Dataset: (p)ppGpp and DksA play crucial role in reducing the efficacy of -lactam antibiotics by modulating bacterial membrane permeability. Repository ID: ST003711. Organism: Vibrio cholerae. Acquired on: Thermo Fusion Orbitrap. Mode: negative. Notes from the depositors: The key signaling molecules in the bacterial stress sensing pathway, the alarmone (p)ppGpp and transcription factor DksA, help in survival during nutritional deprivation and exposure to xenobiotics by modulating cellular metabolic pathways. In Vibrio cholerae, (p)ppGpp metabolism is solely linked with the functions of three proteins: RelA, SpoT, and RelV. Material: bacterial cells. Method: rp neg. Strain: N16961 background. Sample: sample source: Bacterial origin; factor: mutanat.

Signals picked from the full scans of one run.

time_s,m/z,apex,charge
79,338.972,9.2e3,-
79,272.958,7.0e3,-
79,437.009,7.0e3,-
79,391.054,6.5e3,-
79,295.974,5.8e3,-
79,361.996,5.6e3,-
79,370.026,5.3e3,-
79,700.078,5.1e3,-
79,100.004,3.9e3,-
79,283.913,3.2e3,-
79,388.891,2.9e3,-
81,325.089,1.3e4,-
81,102.933,7.9e3,-
81,396.046,7.8e3,-
81,308.099,7.6e3,-
81,432.018,4.8e3,-
81,150.916,3.2e3,-
83,363.035,2.6e4,-
83,283.999,1.5e4,-
83,197.890,1.3e4,-
83,250.953,1.1e4,-
83,325.987,1.0e4,-
83,218.067,9.2e3,-
83,317.831,9.2e3,-
83,264.900,9.1e3,-
83,236.005,9.1e3,-
83,166.051,7.6e3,-
83,234.856,7.3e3,-
83,246.865,7.2e3,-
83,208.932,7.0e3,-
85,294.892,3.2e4,-
85,258.000,2.6e4,-
85,267.955,2.6e4,-
85,215.017,2.4e4,-
85,251.983,2.4e4,-
85,269.956,2.3e4,-
85,286.861,2.2e4,-
85,302.924,2.1e4,-
85,256.004,2.0e4,-
85,308.958,1.9e4,-
85,362.935,1.8e4,-
85,232.008,1.7e4,-
85,333.982,1.6e4,-
85,221.950,1.6e4,-
85,380.940,1.6e4,-
85,118.051,1.5e4,-
85,240.924,1.5e4,-
85,352.907,1.5e4,-
85,181.980,1.4e4,-
85,303.936,1.4e4,-
85,292.044,1.2e4,-
85,271.951,1.1e4,-
85,329.943,1.1e4,-
85,274.929,1.1e4,-
85,204.989,9.7e3,-
85,335.943,8.6e3,-
85,346.872,8.2e3,-
85,447.028,7.8e3,-
85,286.946,7.5e3,-
85,141.868,7.2e3,-
85,354.903,6.1e3,-
85,490.818,4.7e3,-
85,305.931,4.5e3,-
85,141.056,3.5e3,-
86,384.033,3.6e4,1
86,245.947,2.7e4,-
86,236.999,1.1e4,-
86,90.995,9.7e3,-
86,246.955,8.9e3,-
86,85.029,6.5e3,-
86,118.932,6.2e3,-
86,153.900,5.0e3,-
88,114.934,2.6e4,-
88,148.919,1.9e4,-
88,136.863,1.1e4,-
88,123.946,9.2e3,-
88,531.242,6.1e3,-
88,213.883,5.5e3,-
88,159.887,4.7e3,-
88,144.943,4.6e3,-
90,216.877,1.7e4,-
90,112.999,1.7e4,-
90,119.907,8.9e3,-
90,148.939,7.7e3,-
90,218.876,7.2e3,-
90,290.940,5.9e3,-
90,161.913,5.6e3,-
90,377.844,5.4e3,-
90,179.981,5.3e3,-
90,195.855,4.4e3,-
90,334.880,4.4e3,-
90,152.925,3.9e3,-
90,88.012,3.4e3,-
92,179.936,2.5e4,-
92,224.921,2.3e4,-
92,194.924,2.0e4,-
92,241.899,1.5e4,-
92,156.030,1.5e4,-
92,90.993,1.3e4,-
92,309.856,1.3e4,-
92,232.932,1.2e4,-
92,260.162,1.1e4,-
92,356.831,1.1e4,-
92,173.009,8.7e3,-
92,145.942,8.4e3,-
92,275.906,7.6e3,-
92,247.893,5.6e3,-
92,163.913,5.5e3,-
92,199.887,5.4e3,-
92,278.853,4.9e3,-
92,292.870,4.7e3,-
92,306.927,4.2e3,-
92,197.852,4.0e3,-
92,277.152,3.8e3,-
92,168.836,3.5e3,-
93,162.839,3.6e4,-
93,132.868,3.5e4,-
93,216.880,1.9e4,-
93,91.014,1.6e4,-
93,207.919,1.6e4,-
93,260.916,1.5e4,-
93,348.859,1.5e4,-
93,277.877,1.1e4,-
93,142.998,1.1e4,-
93,167.021,1.1e4,-
93,245.114,9.8e3,-
93,275.997,9.2e3,-
93,365.884,7.8e3,-
93,279.908,7.7e3,-
93,170.833,7.0e3,-
93,209.935,6.4e3,-
93,169.834,5.9e3,-
93,262.912,5.9e3,-
93,248.979,5.2e3,-
93,218.878,5.2e3,-
93,92.928,4.9e3,-
93,287.942,4.9e3,-
93,148.950,4.8e3,-
93,189.861,4.0e3,-
93,194.856,4.0e3,-
93,186.929,3.9e3,-
93,157.863,3.8e3,-
95,111.009,3.7e4,-
95,221.067,2.7e4,-
95,161.045,2.4e4,-
95,357.924,1.7e4,-
95,259.007,1.6e4,-
95,198.936,1.4e4,-
95,280.989,1.2e4,-
95,237.930,1.2e4,-
95,149.045,1.0e4,-
95,328.904,9.7e3,-
95,182.919,9.2e3,-
95,320.864,8.4e3,-
95,213.002,8.3e3,-
95,284.063,8.2e3,-
95,244.885,5.7e3,-
95,392.868,5.7e3,-
95,329.839,5.0e3,-
95,297.979,4.8e3,-
95,179.842,4.7e3,-
95,183.913,4.6e3,-
95,191.931,4.1e3,-
95,414.790,4.0e3,-
95,235.004,3.9e3,-
95,274.859,3.9e3,-
95,290.945,2.9e3,-
97,371.901,2.3e4,-
97,134.865,2.2e4,-
97,226.909,2.0e4,-
97,150.983,1.7e4,-
97,307.856,1.6e4,-
97,257.044,1.4e4,-
97,91.014,1.3e4,-
97,232.859,1.0e4,-
97,143.035,9.4e3,-
97,228.905,9.3e3,-
97,98.956,8.6e3,-
97,295.905,6.5e3,-
97,245.078,5.8e3,-
97,203.844,4.9e3,-
97,166.924,4.7e3,-
97,269.907,4.4e3,-
97,161.876,4.2e3,-
97,327.877,4.1e3,-
97,259.040,3.6e3,-
97,324.859,3.6e3,-
97,257.955,3.4e3,-
97,322.887,3.3e3,-
99,303.914,3.2e4,-
99,236.930,2.4e4,-
99,209.919,1.4e4,-
99,91.012,1.1e4,-
99,195.968,1.0e4,-
99,232.083,9.1e3,-
99,263.958,8.1e3,-
99,185.866,6.8e3,-
99,394.891,6.1e3,-
99,291.884,5.3e3,-
99,156.895,5.3e3,-
